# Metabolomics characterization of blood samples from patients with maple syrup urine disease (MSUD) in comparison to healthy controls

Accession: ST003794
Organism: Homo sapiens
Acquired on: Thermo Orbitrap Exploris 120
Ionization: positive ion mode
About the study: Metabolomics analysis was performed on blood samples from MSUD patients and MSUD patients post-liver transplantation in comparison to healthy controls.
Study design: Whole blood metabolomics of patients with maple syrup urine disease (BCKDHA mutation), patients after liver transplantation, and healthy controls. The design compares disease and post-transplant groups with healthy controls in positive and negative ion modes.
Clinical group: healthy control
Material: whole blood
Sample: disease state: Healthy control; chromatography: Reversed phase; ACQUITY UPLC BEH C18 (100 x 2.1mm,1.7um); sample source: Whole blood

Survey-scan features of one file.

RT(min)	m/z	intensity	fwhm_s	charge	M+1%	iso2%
1.61	774.424	5.3e5	1	1	61	-
1.61	545.304	5.3e5	1	2	70	-
1.61	695.759	5.1e5	2	-	-	-
1.61	545.554	5.1e5	1	-	-	-
1.61	395.623	5.0e5	1	-	-	-
1.61	747.989	4.1e5	1	-	-	-
1.61	715.892	4.1e5	1	-	-	-
1.61	933.238	3.9e5	2	-	-	-
1.61	492.202	3.9e5	2	-	-	-
1.61	778.245	3.9e5	1	-	-	-
1.61	420.162	3.8e5	2	-	-	-
1.61	752.396	3.7e5	1	-	-	-
1.61	709.973	3.7e5	1	-	-	-
1.61	932.824	3.7e5	2	-	-	-
1.61	777.972	3.7e5	2	-	-	-
1.61	414.152	3.6e5	1	-	-	-
1.61	855.472	3.5e5	2	-	-	-
1.61	711.057	3.5e5	2	-	-	-
1.61	654.617	3.5e5	2	-	-	-
1.61	785.437	3.5e5	1	-	-	-
1.61	933.296	3.3e5	1	-	-	-
1.61	404.650	3.2e5	1	2	71	-
1.61	713.561	3.1e5	2	-	-	-
1.61	851.567	3.0e5	1	-	-	-
1.61	612.981	2.8e5	2	-	-	-
1.61	747.703	2.8e5	1	-	-	-
1.61	95.275	2.6e5	1	-	-	-
1.61	503.193	2.4e5	2	-	-	-
1.61	346.199	2.4e5	1	-	-	-
1.61	710.141	2.2e5	2	-	-	-
1.61	499.191	2.2e5	2	-	-	-
1.61	851.468	1.8e5	2	-	-	-
1.62	857.070	1.5e6	2	1	51	-
1.62	660.211	1.2e6	1	-	-	-
1.62	780.157	1.0e6	1	-	-	-
1.62	705.140	1.0e6	1	-	-	-
1.62	793.832	9.8e5	1	-	-	-
1.62	748.416	9.6e5	2	-	-	-
1.62	412.146	9.2e5	2	2	33	-
1.62	855.046	8.2e5	1	-	-	-
1.62	612.695	8.1e5	1	-	-	-
1.62	612.767	7.8e5	2	-	-	-
1.62	462.191	7.7e5	1	-	-	-
1.62	705.224	7.3e5	2	-	-	-
1.62	775.518	7.2e5	1	-	-	-
1.62	855.189	6.9e5	1	-	-	-
1.62	769.152	6.7e5	2	-	-	-
1.62	612.839	6.7e5	2	-	-	-
1.62	494.217	6.7e5	1	-	-	-
1.62	748.292	6.5e5	2	-	-	-
1.62	933.179	6.4e5	1	-	-	-
1.62	79.405	6.3e5	1	-	-	-
1.62	86.624	6.2e5	2	-	-	-
1.62	710.975	5.9e5	2	-	-	-
1.62	775.697	5.8e5	2	-	-	-
1.62	856.970	5.7e5	2	-	-	-
1.62	79.415	5.7e5	2	-	-	-
1.62	705.057	5.7e5	1	3	73	-
1.62	865.829	5.2e5	1	-	-	-
1.62	79.424	5.2e5	2	-	-	-
1.62	130.159	5.1e5	2	-	-	-
1.62	778.063	5.1e5	2	-	-	-
1.62	658.593	5.0e5	1	-	-	-
1.62	86.634	4.9e5	1	-	-	-
1.62	86.604	4.8e5	1	-	-	-
1.62	420.778	4.8e5	1	3	55	-
1.62	79.396	4.6e5	2	-	-	-
1.62	377.143	4.4e5	1	-	-	-
1.62	772.536	4.4e5	2	-	-	-
1.62	854.902	4.4e5	2	-	-	-
1.62	704.974	4.4e5	2	3	181	-
1.62	709.891	4.4e5	2	-	-	-
1.62	881.111	4.3e5	1	-	-	-
1.62	629.655	4.1e5	1	-	-	-
1.62	654.365	4.1e5	2	-	-	-
1.62	926.137	3.9e5	2	3	101	-
1.62	561.305	3.9e5	1	-	-	-
1.62	449.164	3.8e5	1	-	-	-
1.62	866.230	3.7e5	1	-	-	-
1.62	73.306	3.6e5	1	-	-	-
1.62	73.314	3.6e5	1	-	-	-
1.62	651.053	3.6e5	2	-	-	-
1.62	658.362	3.6e5	2	-	-	-
1.62	713.310	3.5e5	2	3	115	-
1.62	79.433	3.4e5	2	-	-	-
1.62	774.335	3.4e5	1	-	-	-
1.62	79.387	3.4e5	1	-	-	-
1.62	650.898	3.3e5	2	-	-	-
1.62	631.339	3.1e5	2	-	-	-
1.62	777.881	3.1e5	2	-	-	-
1.62	86.644	3.1e5	1	-	-	-
1.62	727.070	3.0e5	1	-	-	-
1.62	441.144	3.0e5	1	-	-	-
1.62	651.130	3.0e5	1	-	-	-
1.62	317.654	2.9e5	1	-	-	-
1.62	950.743	2.9e5	1	-	-	-
1.62	846.067	2.8e5	2	-	-	-
1.62	774.514	2.8e5	2	-	-	-
1.62	710.056	2.7e5	2	-	-	-
1.62	778.337	2.6e5	1	-	-	-
